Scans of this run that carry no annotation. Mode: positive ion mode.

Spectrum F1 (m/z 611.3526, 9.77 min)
104.106:16 184.073:239 185.076:57 186.078:10 323.086:29 367.111:43 411.137:444 412.141:63 425.323:9 429.149:11 469.348:75 470.351:24 505.288:14 513.374:23 531.385:773 532.388:226 593.340:68 594.345:18 611.351:999

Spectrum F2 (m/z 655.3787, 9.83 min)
184.073:15 323.086:22 331.171:9 367.112:60 375.199:10 411.137:37 455.163:521 456.167:85 469.347:20 473.170:13 513.374:119 514.376:32 549.315:22 557.399:28 575.410:824 576.413:256 637.365:80 638.367:28 655.376:999

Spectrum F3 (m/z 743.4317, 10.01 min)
139.015:17 184.072:55 195.002:55 323.085:51 367.112:59 411.136:63 455.163:56 499.189:41 513.372:24 543.215:431 544.220:71 545.662:16 557.396:27 601.425:159 602.433:47 637.363:34 645.448:22 663.462:843 664.466:256 725.416:101 726.423:39 743.428:999

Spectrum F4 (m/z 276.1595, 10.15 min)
275.080:33 275.999:138 276.093:400 276.158:999 276.228:35

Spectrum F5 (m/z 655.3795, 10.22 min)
71.086:14 85.103:13 89.056:16 89.062:21 169.022:15 231.059:9 323.082:20 367.111:50 399.248:17 411.134:41 446.347:15 455.163:450 456.166:19 469.348:14 487.354:12 513.375:116 549.311:19 557.401:36 575.410:855 576.413:35 637.364:91 655.376:999

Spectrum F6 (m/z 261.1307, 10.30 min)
123.116:8 125.095:7 205.158:6 243.210:9 261.130:999

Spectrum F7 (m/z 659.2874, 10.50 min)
89.059:123 98.002:53 107.085:48 133.085:171 134.089:80 149.096:83 177.112:64 181.991:46 184.073:177 185.029:50 193.910:53 210.146:50 227.199:82 263.725:51 316.295:48 334.116:46 359.315:48 378.828:53 443.443:50 479.273:92 483.217:54 659.279:999

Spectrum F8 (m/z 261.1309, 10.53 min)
243.210:6 261.130:999

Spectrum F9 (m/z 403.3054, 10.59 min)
81.070:141 95.085:153 107.085:94 109.101:163 121.101:147 123.080:109 123.117:194 135.117:152 137.131:95 145.101:91 149.132:135 161.097:110 173.095:93 175.112:88 185.134:86 235.110:84 252.013:87 261.126:129 263.143:99 289.158:72 315.172:109 403.306:999

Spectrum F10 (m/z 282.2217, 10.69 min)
281.039:15 282.033:162 282.101:52 282.132:26 282.220:999 282.278:83

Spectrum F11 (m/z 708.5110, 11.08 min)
227.199:83 439.202:67 446.348:18 472.361:21 495.264:940 496.265:15 497.269:18 498.376:12 551.326:999 552.332:16 553.334:24 607.388:319 663.450:46

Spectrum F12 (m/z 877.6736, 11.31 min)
877.670:999

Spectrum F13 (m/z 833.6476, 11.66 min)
551.387:6 555.214:7 833.644:999

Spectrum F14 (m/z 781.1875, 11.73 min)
51.070:27 59.988:25 72.928:27 79.051:24 91.913:21 128.066:29 145.978:25 149.964:25 182.930:26 184.073:25 195.024:27 199.055:28 202.924:24 227.201:108 228.204:44 231.012:24 266.040:24 336.804:29 477.520:25 517.197:31 771.153:25 781.185:999

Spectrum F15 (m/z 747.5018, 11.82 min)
104.106:122 105.110:11 132.102:46 285.241:33 335.253:13 385.177:999 386.177:18 403.189:40 426.200:21 447.291:12 469.275:262 519.291:116

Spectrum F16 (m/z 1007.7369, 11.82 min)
56.957:13 96.117:10 142.981:11 145.038:12 169.059:12 190.799:12 222.742:12 227.932:11 309.274:12 393.419:12 441.660:11 490.746:19 520.535:12 705.656:12 1007.733:999

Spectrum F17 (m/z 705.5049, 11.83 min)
100.111:27 144.101:31 152.017:20 235.033:59 279.060:160 323.085:394 337.270:37 355.281:239 381.296:52 399.306:340 417.236:29 429.319:70 435.249:98 443.332:718 448.307:20 453.217:27 456.360:37 457.349:49 479.269:51 505.288:48 523.299:999 668.861:21

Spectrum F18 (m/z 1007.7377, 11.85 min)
54.954:11 69.941:12 102.032:12 124.959:12 125.872:12 151.932:12 240.151:12 266.267:11 272.030:12 331.036:12 350.185:14 399.404:13 455.462:11 626.393:13 682.724:13 822.567:13 1007.732:999

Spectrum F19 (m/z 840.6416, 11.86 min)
87.971:28 91.858:25 182.842:26 184.218:26 227.200:999 228.203:421 231.039:25 242.042:24 385.176:32 428.887:25 479.275:54 498.753:28 660.564:29 676.898:29 708.301:27

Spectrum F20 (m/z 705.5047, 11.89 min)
115.086:23 146.981:48 169.046:39 235.033:81 279.059:183 323.085:449 327.075:34 337.267:30 355.281:232 381.297:45 399.307:297 429.314:53 435.242:68 443.332:623 453.215:35 457.347:56 479.269:45 505.283:45 523.298:999 526.075:26 583.925:20 705.495:754

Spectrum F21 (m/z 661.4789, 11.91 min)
91.021:12 128.032:16 195.101:20 230.200:11 235.034:24 268.876:16 279.059:90 311.256:19 337.272:32 355.281:147 391.220:30 399.306:298 405.222:27 421.267:73 435.246:31 461.268:16 467.367:16 479.273:999 489.355:56 536.846:12 574.444:64 643.451:19

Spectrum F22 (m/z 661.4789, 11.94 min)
84.038:13 84.890:12 146.980:17 191.006:22 195.001:19 195.097:20 235.031:21 279.059:64 311.254:22 355.281:144 381.295:13 391.218:16 399.307:303 405.226:25 413.320:24 421.266:82 435.245:28 440.754:13 479.273:999 489.355:49 574.441:21 661.473:694

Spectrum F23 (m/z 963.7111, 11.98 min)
51.067:11 126.134:12 139.997:11 144.164:16 178.912:11 214.069:15 286.955:12 299.684:12 384.869:12 403.043:14 409.273:14 425.352:12 436.046:12 480.424:11 486.745:12 635.398:13 764.289:14 963.707:999

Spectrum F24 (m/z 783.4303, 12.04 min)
230.993:15 270.985:110 273.179:96 274.181:15 288.994:26 309.277:302 329.027:47 453.281:19 555.218:999 556.221:273 783.426:457

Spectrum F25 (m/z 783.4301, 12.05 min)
230.992:12 270.985:103 273.179:100 274.182:15 288.997:24 307.223:11 309.278:369 329.027:45 453.280:17 555.219:999 556.222:267 783.426:469

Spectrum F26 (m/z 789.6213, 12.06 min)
121.067:8 227.199:7 309.278:7 562.442:8 564.456:11 789.618:999

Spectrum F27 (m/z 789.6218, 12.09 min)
227.200:7 562.451:7 563.454:6 564.463:6 789.618:999

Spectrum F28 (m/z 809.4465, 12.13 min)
195.091:11 230.990:18 249.002:17 270.985:167 272.122:11 273.180:55 288.995:33 299.195:99 323.040:10 329.026:98 367.108:10 429.315:15 453.282:11 479.299:11 525.374:21 555.218:999 556.222:115 561.395:29 581.234:577 582.236:77 809.441:714

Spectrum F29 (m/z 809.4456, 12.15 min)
181.081:11 270.985:159 273.180:53 283.260:12 288.993:27 291.315:11 299.195:84 323.085:16 329.027:78 453.283:23 471.424:13 479.294:12 517.370:19 525.375:23 555.219:999 556.224:100 561.401:31 581.235:581 582.235:65 591.839:11 739.680:11 809.442:811

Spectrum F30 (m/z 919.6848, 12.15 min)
79.076:11 129.992:11 167.126:11 189.237:11 193.160:11 309.946:12 483.862:13 663.038:11 685.447:11 792.521:11 834.703:12 919.681:999

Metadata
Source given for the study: environmental samples
Acquired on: LTQ Orbitrap Elite
This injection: material: seawater or river water; latitude and longitude as deposited: 32.87 N, 117.26 W; setting: pier ocean water; method: LC-MS/MS positive mode, LTQ Orbitrap Elite; extract: PPL solid-phase extraction
Study: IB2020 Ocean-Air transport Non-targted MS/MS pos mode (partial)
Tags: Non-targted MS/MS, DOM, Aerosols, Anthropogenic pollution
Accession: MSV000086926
